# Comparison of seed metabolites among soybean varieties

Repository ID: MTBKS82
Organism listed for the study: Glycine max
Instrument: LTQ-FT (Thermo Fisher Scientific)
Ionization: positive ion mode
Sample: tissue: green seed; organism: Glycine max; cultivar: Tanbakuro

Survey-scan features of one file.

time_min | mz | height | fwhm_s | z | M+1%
8.75 | 235.181 | 5.5e3 | 59 | - | -
10.89 | 1139.655 | 5.5e3 | 123 | - | -
11.24 | 322.107 | 5.8e4 | 14 | 1 | 18
11.24 | 643.207 | 1.2e4 | 9 | 1 | 12
11.24 | 322.100 | 1.0e4 | 14 | 1 | 10
11.24 | 322.111 | 7.8e3 | 14 | 1 | 11
11.24 | 235.181 | 6.0e3 | 54 | - | -
11.24 | 811.419 | 5.8e3 | 260 | - | -
11.28 | 378.035 | 6.6e3 | 294 | - | -
11.64 | 304.151 | 4.3e4 | 10 | - | -
11.64 | 304.154 | 8.8e3 | 10 | - | -
11.64 | 304.144 | 6.2e3 | 10 | - | -
11.72 | 474.219 | 7.4e3 | 15 | - | -
12.07 | 641.180 | 2.7e4 | 12 | 1 | 49
12.10 | 641.191 | 3.5e5 | 7 | 1 | 26
12.10 | 321.099 | 1.1e5 | 7 | 2 | 29
12.10 | 641.205 | 5.5e4 | 7 | 1 | 24
12.10 | 321.092 | 2.1e4 | 7 | - | -
12.10 | 321.103 | 1.5e4 | 7 | 2 | 20
12.10 | 320.592 | 1.3e4 | 7 | - | -
12.10 | 320.588 | 1.3e4 | 7 | 1 | 20
12.10 | 322.097 | 8.0e3 | 9 | - | -
12.10 | 320.595 | 6.7e3 | 9 | - | -
12.10 | 173.128 | 6.0e3 | 12 | - | -
12.10 | 160.548 | 5.7e3 | 5 | - | -
12.12 | 173.128 | 5.5e3 | 12 | - | -
13.08 | 235.180 | 6.3e3 | 34 | 1 | 15
13.22 | 485.140 | 3.0e4 | 11 | 1 | 25
13.22 | 485.124 | 5.9e3 | 11 | 1 | 10
13.36 | 552.143 | 1.2e4 | 12 | - | -
13.85 | 235.181 | 6.5e3 | 61 | - | -
14.13 | 207.113 | 1.1e4 | 10 | - | -
14.13 | 166.086 | 8.2e3 | 15 | - | -
14.16 | 166.086 | 8.6e3 | 12 | - | -
14.25 | 380.032 | 5.4e3 | 55 | 1 | 22
14.48 | 566.209 | 6.2e3 | 17 | 1 | 39
14.81 | 380.032 | 5.8e3 | 23 | - | -
14.90 | 235.180 | 7.0e3 | 64 | 1 | 16
15.05 | 702.331 | 2.6e4 | 14 | 1 | 36
15.14 | 773.368 | 3.3e4 | 14 | 1 | 37
15.32 | 434.166 | 8.1e3 | 11 | 1 | 29
15.32 | 380.032 | 6.1e3 | 111 | - | -
15.37 | 235.180 | 7.0e3 | 25 | 1 | 17
15.89 | 739.188 | 8.7e3 | 14 | 1 | 37
15.89 | 756.215 | 5.5e3 | 14 | 1 | 32
15.94 | 406.164 | 6.6e3 | 11 | - | -
16.12 | 445.229 | 2.7e4 | 13 | 1 | 34
16.12 | 235.180 | 8.7e3 | 52 | - | -
16.12 | 445.215 | 5.2e3 | 13 | 1 | 26
16.16 | 1118.725 | 9.2e3 | 249 | 1 | 72
16.16 | 397.170 | 5.5e3 | 11 | - | -
16.25 | 462.233 | 2.0e4 | 11 | - | -
16.25 | 445.207 | 1.4e4 | 11 | 1 | 33
16.25 | 427.196 | 9.5e3 | 11 | - | -
16.25 | 265.143 | 7.7e3 | 11 | - | -
16.33 | 649.297 | 7.4e4 | 9 | 1 | 34
16.33 | 649.268 | 1.2e4 | 9 | - | -
16.33 | 649.314 | 1.0e4 | 7 | - | -
16.33 | 649.327 | 9.8e3 | 9 | - | -
16.37 | 205.097 | 9.9e4 | 9 | 1 | 10
16.37 | 205.094 | 1.6e4 | 8 | 1 | 14
16.37 | 206.100 | 8.6e3 | 7 | - | -
16.41 | 205.100 | 1.8e4 | 11 | - | -
16.41 | 205.095 | 1.2e4 | 11 | 1 | 18
16.41 | 246.124 | 9.7e3 | 8 | - | -
16.41 | 410.191 | 7.3e3 | 8 | - | -
16.41 | 1305.791 | 6.7e3 | 13 | 1 | 72
16.41 | 205.093 | 6.2e3 | 11 | 1 | 25
16.41 | 102.548 | 5.7e3 | 8 | - | -
16.44 | 205.098 | 7.2e4 | 9 | 1 | 14
16.44 | 205.101 | 1.0e4 | 11 | - | -
16.44 | 206.101 | 7.1e3 | 11 | - | -
16.59 | 449.107 | 1.3e4 | 17 | 1 | 42
16.59 | 467.119 | 6.9e3 | 9 | - | -
16.63 | 568.261 | 6.7e3 | 10 | - | -
16.67 | 565.177 | 3.8e4 | 13 | 1 | 19
16.76 | 435.129 | 5.8e3 | 11 | - | -
16.86 | 464.140 | 6.7e3 | 14 | - | -
17.19 | 235.180 | 7.6e3 | 25 | - | -
17.42 | 1118.724 | 1.1e4 | 96 | 1 | 67
17.70 | 360.144 | 1.3e4 | 15 | 1 | 9
17.85 | 579.149 | 9.7e4 | 11 | 1 | 57
17.85 | 579.127 | 1.5e4 | 11 | 1 | 36
17.85 | 235.180 | 1.0e4 | 45 | - | -
17.85 | 1157.293 | 6.4e3 | 11 | 1 | 79
17.85 | 580.177 | 5.4e3 | 11 | - | -
17.89 | 227.127 | 7.0e3 | 11 | - | -
17.93 | 967.323 | 1.2e4 | 11 | 1 | 45
17.93 | 984.351 | 9.4e3 | 11 | 1 | 46
17.96 | 406.207 | 6.3e4 | 11 | 1 | 25
17.96 | 794.381 | 5.3e4 | 9 | 1 | 43
17.96 | 777.354 | 3.9e4 | 9 | 1 | 35
17.96 | 227.128 | 2.4e4 | 11 | 1 | 16
17.96 | 389.180 | 1.3e4 | 9 | 1 | 19
17.96 | 406.196 | 1.1e4 | 11 | 1 | 15
17.96 | 759.344 | 1.0e4 | 9 | - | -
17.96 | 406.214 | 8.6e3 | 11 | 1 | 27
17.96 | 777.380 | 5.4e3 | 7 | - | -
18.00 | 389.184 | 5.9e3 | 13 | - | -
18.11 | 451.131 | 6.4e3 | 14 | - | -
18.15 | 451.123 | 1.3e5 | 11 | 1 | 23
18.15 | 901.241 | 2.6e4 | 9 | 1 | 44
18.15 | 451.110 | 2.1e4 | 14 | 1 | 12
18.15 | 918.268 | 1.7e4 | 11 | 1 | 58
18.15 | 1351.358 | 9.5e3 | 9 | 1 | 82
18.15 | 449.107 | 7.3e3 | 11 | 1 | 42
18.15 | 225.559 | 6.9e3 | 14 | - | -
18.19 | 468.150 | 5.4e3 | 16 | 1 | 30
18.26 | 408.223 | 7.9e3 | 12 | - | -
18.31 | 235.180 | 9.4e3 | 38 | - | -
18.40 | 404.228 | 5.7e3 | 11 | - | -
18.44 | 589.250 | 1.1e4 | 11 | - | -
18.49 | 387.202 | 9.0e3 | 17 | - | -
18.54 | 867.213 | 2.1e4 | 14 | 1 | 40
18.59 | 584.255 | 2.5e4 | 8 | 1 | 19
18.64 | 695.255 | 7.3e3 | 7 | - | -
18.67 | 679.260 | 1.8e4 | 9 | 1 | 58
18.67 | 406.208 | 1.2e4 | 9 | 1 | 20
18.71 | 291.090 | 1.2e4 | 16 | 1 | 20
18.71 | 235.181 | 9.0e3 | 19 | - | -
18.71 | 145.542 | 6.7e3 | 11 | - | -
18.75 | 291.086 | 1.1e5 | 14 | 1 | 18
18.75 | 291.080 | 1.9e4 | 14 | 1 | 16
18.75 | 598.192 | 1.8e4 | 14 | 1 | 29
18.75 | 581.166 | 1.5e4 | 11 | 1 | 14
18.75 | 888.272 | 1.1e4 | 14 | 1 | 48
18.75 | 871.245 | 1.0e4 | 11 | 1 | 64
18.75 | 145.542 | 6.7e3 | 7 | - | -
18.78 | 765.261 | 7.9e3 | 9 | - | -
18.82 | 492.208 | 6.0e3 | 9 | - | -
18.99 | 521.130 | 7.0e3 | 11 | - | -
19.25 | 624.287 | 3.2e4 | 10 | 1 | 24
19.25 | 741.226 | 8.8e3 | 8 | - | -
19.42 | 492.208 | 2.0e4 | 13 | 1 | 13
19.47 | 475.181 | 1.4e4 | 13 | 1 | 26
19.51 | 405.176 | 5.3e3 | 10 | - | -
19.55 | 493.192 | 6.0e3 | 12 | - | -
19.59 | 417.118 | 1.6e4 | 10 | 1 | 41
19.67 | 490.228 | 6.8e3 | 10 | - | -
19.76 | 614.172 | 5.8e3 | 13 | - | -
19.80 | 447.128 | 1.0e4 | 11 | - | -
19.89 | 380.032 | 6.9e3 | 198 | - | -
19.98 | 235.180 | 1.0e4 | 75 | - | -
19.98 | 611.161 | 9.7e3 | 10 | - | -
20.02 | 704.276 | 8.5e3 | 8 | - | -
20.33 | 579.150 | 3.4e4 | 10 | - | -
20.33 | 580.154 | 2.2e4 | 10 | 1 | 16
20.33 | 579.127 | 6.1e3 | 10 | 1 | 38
20.37 | 235.181 | 9.4e3 | 10 | 1 | 20
20.37 | 380.032 | 7.5e3 | 34 | - | -
20.37 | 469.182 | 5.8e3 | 13 | - | -
20.41 | 614.172 | 2.4e4 | 13 | 1 | 21
20.41 | 597.145 | 1.3e4 | 13 | 1 | 44
20.46 | 519.114 | 2.3e4 | 10 | 1 | 26
20.55 | 1139.653 | 5.2e3 | 51 | - | -
20.59 | 657.239 | 5.7e3 | 8 | - | -
20.64 | 567.135 | 1.4e4 | 14 | 1 | 43
20.64 | 584.162 | 1.2e4 | 14 | 1 | 26
20.68 | 435.129 | 1.4e4 | 11 | - | -
20.73 | 565.156 | 7.4e3 | 13 | - | -
20.77 | 235.181 | 1.0e4 | 10 | 1 | 14
20.77 | 531.244 | 9.6e3 | 10 | - | -
20.81 | 465.103 | 3.2e4 | 12 | 1 | 14
20.81 | 380.032 | 8.4e3 | 18 | - | -
20.94 | 537.124 | 9.4e3 | 10 | 1 | 20
20.94 | 554.151 | 6.9e3 | 13 | 1 | 36
21.02 | 681.166 | 1.5e4 | 13 | - | -
21.22 | 251.561 | 1.5e4 | 13 | - | -
21.22 | 251.565 | 6.0e3 | 10 | - | -
21.22 | 520.145 | 5.8e3 | 12 | - | -
21.25 | 503.118 | 4.4e5 | 12 | 1 | 23
21.25 | 1005.231 | 1.3e5 | 8 | 1 | 63
21.25 | 503.101 | 5.7e4 | 12 | 1 | 12
21.25 | 251.557 | 2.1e4 | 12 | 2 | 18
21.25 | 251.559 | 1.9e4 | 12 | 2 | 20
21.25 | 1005.164 | 1.6e4 | 8 | 1 | 53
21.25 | 504.105 | 1.2e4 | 12 | 1 | 18
21.25 | 1111.393 | 5.9e3 | 14 | 1 | 62
21.25 | 502.599 | 5.7e3 | 8 | - | -
21.28 | 1035.240 | 3.5e4 | 8 | 1 | 45
21.28 | 251.555 | 2.0e4 | 8 | 2 | 18
21.32 | 533.129 | 7.6e4 | 8 | 1 | 50
21.32 | 533.110 | 1.5e4 | 8 | 1 | 32
21.32 | 235.180 | 1.2e4 | 81 | - | -
21.32 | 533.091 | 1.0e4 | 8 | - | -
21.42 | 235.180 | 1.1e4 | 35 | - | -
21.50 | 667.298 | 1.3e4 | 11 | - | -
21.59 | 503.191 | 1.4e4 | 13 | 1 | 18
21.64 | 1139.654 | 6.1e3 | 98 | - | -
21.64 | 534.248 | 5.5e3 | 12 | - | -
21.68 | 450.227 | 5.6e4 | 10 | 1 | 20
21.68 | 433.113 | 3.2e4 | 10 | 1 | 13
21.68 | 789.281 | 2.7e4 | 10 | 1 | 29
21.68 | 450.213 | 8.4e3 | 10 | - | -
21.68 | 789.295 | 6.7e3 | 12 | - | -
21.76 | 521.130 | 1.0e4 | 13 | - | -
22.07 | 235.180 | 1.1e4 | 29 | - | -
22.07 | 460.211 | 7.6e3 | 21 | 1 | 20
22.07 | 639.156 | 6.6e3 | 13 | 1 | 32
22.25 | 1107.560 | 1.1e4 | 8 | - | -
22.34 | 609.145 | 9.5e3 | 16 | 1 | 19
22.39 | 1137.571 | 3.9e4 | 11 | 1 | 63
22.39 | 381.176 | 5.4e3 | 8 | - | -
22.47 | 555.208 | 7.9e3 | 11 | - | -
22.52 | 380.032 | 8.3e3 | 129 | - | -
22.52 | 365.196 | 8.0e3 | 11 | - | -
22.56 | 589.192 | 5.7e3 | 13 | - | -
22.61 | 778.939 | 5.8e3 | 19 | - | -
22.65 | 779.139 | 5.9e3 | 16 | - | -
22.79 | 656.182 | 3.0e4 | 15 | 1 | 22
22.79 | 639.155 | 2.2e4 | 13 | 1 | 35
22.79 | 433.098 | 1.5e4 | 13 | - | -
22.79 | 657.166 | 6.9e3 | 13 | 1 | 30
22.83 | 862.465 | 7.5e4 | 10 | 1 | 38
22.83 | 440.249 | 6.7e4 | 10 | 1 | 16
22.83 | 1078.399 | 2.6e4 | 10 | 1 | 58
22.83 | 1118.724 | 1.9e4 | 96 | 1 | 68
22.83 | 423.222 | 1.6e4 | 10 | - | -
22.83 | 975.518 | 9.6e3 | 7 | - | -
22.83 | 621.145 | 5.7e3 | 13 | - | -
22.91 | 1107.560 | 2.2e4 | 10 | 1 | 62
22.99 | 775.941 | 6.4e4 | 11 | 1 | 8
22.99 | 776.141 | 5.0e4 | 11 | - | -
22.99 | 775.740 | 4.6e4 | 11 | 1 | 23
22.99 | 776.342 | 3.6e4 | 9 | - | -
22.99 | 969.674 | 3.6e4 | 11 | 1 | 14
22.99 | 776.542 | 2.8e4 | 11 | - | -
22.99 | 969.424 | 2.6e4 | 13 | 2 | 102
22.99 | 775.540 | 2.4e4 | 9 | - | -
22.99 | 970.175 | 1.8e4 | 13 | - | -
22.99 | 969.173 | 1.8e4 | 9 | - | -
22.99 | 897.569 | 8.1e3 | 8 | - | -
22.99 | 775.700 | 5.9e3 | 9 | - | -
23.02 | 609.145 | 3.1e4 | 13 | 1 | 18
23.02 | 626.172 | 2.0e4 | 13 | 1 | 13
23.02 | 897.771 | 6.7e3 | 10 | - | -
23.02 | 897.369 | 6.3e3 | 8 | - | -
23.05 | 1323.623 | 5.3e3 | 6 | - | -
23.09 | 519.113 | 3.5e5 | 12 | 1 | 25
23.09 | 1037.219 | 6.0e4 | 10 | 1 | 51
23.09 | 1127.252 | 1.5e4 | 10 | 1 | 65
23.09 | 259.552 | 1.5e4 | 14 | 2 | 18
23.09 | 259.557 | 9.5e3 | 12 | 2 | 29
23.12 | 235.180 | 1.3e4 | 130 | 1 | 20
23.12 | 1037.149 | 6.2e3 | 10 | - | -
23.15 | 762.392 | 1.9e4 | 6 | 1 | 50
23.27 | 1091.566 | 7.8e3 | 10 | - | -
23.27 | 656.182 | 6.4e3 | 12 | - | -
23.31 | 596.161 | 1.6e4 | 13 | 1 | 32
23.31 | 579.135 | 1.5e4 | 13 | 1 | 49
23.35 | 521.129 | 3.8e4 | 13 | 1 | 15
23.39 | 624.307 | 4.6e4 | 11 | 2 | 69
23.39 | 1247.610 | 3.6e4 | 11 | 1 | 76
23.39 | 613.213 | 6.0e3 | 11 | - | -
23.44 | 743.350 | 3.7e4 | 11 | 1 | 45
23.49 | 1261.588 | 6.7e3 | 8 | 1 | 54
23.62 | 478.228 | 3.4e4 | 10 | 1 | 33
23.62 | 921.398 | 2.1e4 | 10 | - | -
23.62 | 443.191 | 1.2e4 | 10 | - | -
23.62 | 798.558 | 6.4e3 | 18 | - | -
23.62 | 478.213 | 5.2e3 | 10 | - | -
23.66 | 1218.600 | 7.7e3 | 10 | - | -
23.66 | 519.243 | 7.2e3 | 10 | - | -
23.66 | 798.758 | 6.5e3 | 26 | - | -
23.70 | 521.130 | 3.2e4 | 10 | 1 | 13
23.79 | 1245.594 | 5.0e4 | 11 | 1 | 75
23.79 | 623.300 | 2.8e4 | 11 | 2 | 87
23.79 | 577.156 | 7.3e3 | 11 | - | -
23.83 | 667.307 | 1.3e4 | 11 | 2 | 47
23.83 | 1107.560 | 8.5e3 | 13 | - | -
23.92 | 848.392 | 5.3e4 | 11 | 1 | 43
23.92 | 605.208 | 1.9e4 | 11 | - | -
23.92 | 848.344 | 7.4e3 | 11 | - | -
23.92 | 623.220 | 6.9e3 | 11 | - | -
23.92 | 831.366 | 6.8e3 | 11 | - | -
23.97 | 943.528 | 1.3e4 | 13 | 1 | 63
24.01 | 1337.639 | 4.3e4 | 13 | 1 | 73
24.01 | 945.507 | 1.9e4 | 11 | 1 | 51
24.01 | 1215.582 | 1.3e4 | 11 | 1 | 84
24.01 | 1337.520 | 5.9e3 | 11 | 1 | 73
24.06 | 380.032 | 8.4e3 | 61 | 1 | 26
24.10 | 1105.582 | 6.2e3 | 11 | - | -
24.15 | 1101.549 | 6.2e3 | 11 | - | -
24.19 | 1353.636 | 9.1e3 | 11 | 1 | 78
24.19 | 829.350 | 7.2e3 | 14 | - | -
24.19 | 773.348 | 5.4e3 | 30 | - | -
24.24 | 1331.593 | 7.7e3 | 16 | 1 | 72
24.29 | 666.299 | 2.3e4 | 16 | 2 | 67
24.33 | 479.119 | 2.8e4 | 11 | 1 | 24
24.33 | 1307.631 | 9.8e3 | 11 | 1 | 90
24.51 | 537.124 | 6.4e3 | 13 | - | -
24.81 | 524.141 | 5.4e3 | 13 | - | -
24.90 | 224.186 | 6.3e3 | 8 | - | -
24.94 | 1091.565 | 3.6e4 | 16 | 1 | 55
24.99 | 505.134 | 1.4e4 | 10 | - | -
24.99 | 506.138 | 9.7e3 | 10 | - | -
25.07 | 645.313 | 1.2e4 | 11 | 2 | 83
25.07 | 1289.618 | 9.8e3 | 11 | - | -
25.30 | 1191.582 | 8.9e3 | 13 | 1 | 66
25.35 | 235.180 | 1.4e4 | 72 | - | -
25.39 | 1075.570 | 3.2e4 | 11 | 1 | 58
25.48 | 380.032 | 9.3e3 | 128 | - | -
25.52 | 625.296 | 7.5e3 | 11 | 2 | 47
25.63 | 517.135 | 2.2e4 | 11 | 1 | 28
25.63 | 1395.646 | 9.5e3 | 14 | 1 | 78
25.63 | 1107.561 | 5.7e3 | 25 | 1 | 83
25.63 | 698.325 | 5.5e3 | 17 | 2 | 77
25.85 | 235.180 | 1.4e4 | 28 | - | -
25.90 | 727.329 | 1.4e5 | 11 | 2 | 81
25.90 | 727.346 | 1.8e4 | 14 | 2 | 86
26.00 | 235.181 | 1.1e4 | 11 | - | -
26.09 | 698.325 | 2.9e4 | 11 | 2 | 65
26.09 | 1395.647 | 1.5e4 | 11 | 1 | 89
26.09 | 975.518 | 1.1e4 | 11 | 1 | 61
26.14 | 719.331 | 4.3e4 | 11 | 2 | 79
26.14 | 1437.656 | 5.2e3 | 9 | - | -
26.19 | 1107.517 | 1.5e4 | 11 | 1 | 66
26.19 | 929.511 | 9.9e3 | 11 | - | -
26.28 | 666.318 | 1.2e4 | 11 | 2 | 51
26.37 | 1139.654 | 7.4e3 | 200 | - | -
26.42 | 1379.651 | 7.8e3 | 11 | 1 | 60
26.42 | 690.328 | 7.6e3 | 13 | 2 | 94
26.46 | 609.281 | 3.1e4 | 272 | - | -
26.46 | 265.143 | 1.9e4 | 11 | 1 | 9
26.46 | 529.280 | 8.9e3 | 11 | - | -
26.46 | 546.306 | 7.0e3 | 11 | - | -
26.51 | 810.416 | 1.7e4 | 242 | 2 | 84
26.59 | 1231.612 | 2.0e4 | 14 | 1 | 69
26.59 | 235.180 | 1.4e4 | 50 | - | -
26.64 | 616.310 | 1.4e4 | 11 | 2 | 68
26.69 | 975.518 | 9.9e3 | 14 | 1 | 65
26.73 | 945.508 | 7.1e3 | 19 | 1 | 63
26.78 | 665.309 | 8.0e3 | 8 | 2 | 57
26.87 | 646.303 | 2.1e4 | 11 | 2 | 83
26.87 | 1233.591 | 1.3e4 | 17 | 1 | 63
26.87 | 1291.599 | 5.8e3 | 11 | - | -
26.92 | 235.181 | 1.2e4 | 11 | - | -
26.97 | 811.419 | 7.0e3 | 240 | - | -
27.06 | 659.310 | 1.5e4 | 11 | 2 | 91
27.06 | 1317.615 | 1.3e4 | 14 | 1 | 76
27.33 | 1233.592 | 2.9e4 | 11 | 1 | 81
27.33 | 1085.555 | 2.2e4 | 19 | 1 | 59
27.33 | 617.300 | 1.7e4 | 14 | 2 | 72
27.33 | 235.180 | 1.3e4 | 58 | 1 | 8
27.33 | 380.032 | 8.8e3 | 33 | - | -
27.33 | 813.464 | 6.1e3 | 14 | - | -
27.38 | 610.284 | 6.9e3 | 270 | - | -
27.47 | 569.165 | 7.7e3 | 11 | - | -
27.66 | 1437.660 | 7.5e4 | 13 | 1 | 91
27.66 | 1438.162 | 6.1e4 | 13 | 2 | 112
27.66 | 1437.742 | 1.0e4 | 13 | 1 | 82
27.66 | 1437.806 | 9.9e3 | 13 | 2 | 93
27.66 | 1438.245 | 7.8e3 | 13 | 2 | 107
27.70 | 719.331 | 4.7e4 | 19 | 2 | 79
27.70 | 975.518 | 1.9e4 | 19 | 1 | 73
27.70 | 1107.561 | 7.6e3 | 19 | 1 | 63
27.70 | 719.296 | 6.9e3 | 19 | 2 | 81
27.70 | 719.852 | 5.6e3 | 22 | 2 | 49
27.74 | 727.845 | 7.3e3 | 22 | 2 | 53
27.93 | 1055.544 | 6.0e3 | 9 | 1 | 54
28.07 | 1421.663 | 5.8e4 | 14 | 1 | 96
28.07 | 1422.165 | 4.2e4 | 11 | 2 | 133
28.07 | 711.334 | 3.3e4 | 17 | 2 | 68
28.07 | 959.523 | 1.4e4 | 14 | 1 | 61
28.07 | 1421.599 | 8.0e3 | 11 | 1 | 101
28.07 | 1415.661 | 5.4e3 | 11 | - | -
28.12 | 813.464 | 5.8e3 | 11 | - | -
28.17 | 1252.600 | 6.4e3 | 11 | 2 | 129
28.21 | 1083.540 | 2.6e4 | 14 | 1 | 68
28.44 | 687.323 | 4.2e4 | 14 | 2 | 59
28.44 | 1373.642 | 1.5e4 | 14 | 1 | 79
28.44 | 687.290 | 5.5e3 | 11 | 2 | 65
28.49 | 235.180 | 1.3e4 | 27 | - | -
28.53 | 1139.654 | 7.4e3 | 60 | - | -
28.67 | 696.328 | 7.6e3 | 11 | - | -
28.80 | 1087.571 | 2.4e4 | 14 | 1 | 55
28.80 | 235.180 | 1.2e4 | 25 | - | -
28.80 | 1053.528 | 6.0e3 | 11 | 1 | 61
28.90 | 1083.540 | 1.4e4 | 16 | 1 | 56
28.90 | 1029.528 | 7.0e3 | 16 | 1 | 50
28.90 | 1140.657 | 5.3e3 | 58 | - | -
29.08 | 235.180 | 1.4e4 | 25 | - | -
29.13 | 380.032 | 9.5e3 | 105 | - | -
29.17 | 1275.604 | 1.0e5 | 14 | 1 | 86
29.17 | 638.305 | 2.3e4 | 19 | 2 | 56
29.17 | 1284.118 | 6.8e3 | 14 | 2 | 166
29.17 | 638.278 | 5.2e3 | 14 | - | -
29.21 | 1276.105 | 7.3e4 | 14 | 2 | 121
29.21 | 813.464 | 1.5e4 | 17 | 1 | 46
29.21 | 1275.494 | 1.1e4 | 14 | 2 | 84
29.21 | 1275.669 | 8.3e3 | 14 | 3 | 115
29.21 | 945.507 | 8.1e3 | 14 | 1 | 50
29.21 | 1275.383 | 7.8e3 | 14 | 3 | 122
29.21 | 1275.442 | 6.7e3 | 14 | 1 | 85
29.21 | 1276.385 | 6.4e3 | 14 | 3 | 132
29.31 | 235.181 | 1.3e4 | 11 | - | -
29.45 | 380.032 | 9.1e3 | 27 | - | -
29.62 | 1061.553 | 6.8e3 | 11 | 1 | 64
29.67 | 1245.593 | 3.9e4 | 11 | 1 | 74
29.67 | 1246.095 | 1.8e4 | 11 | 2 | 160
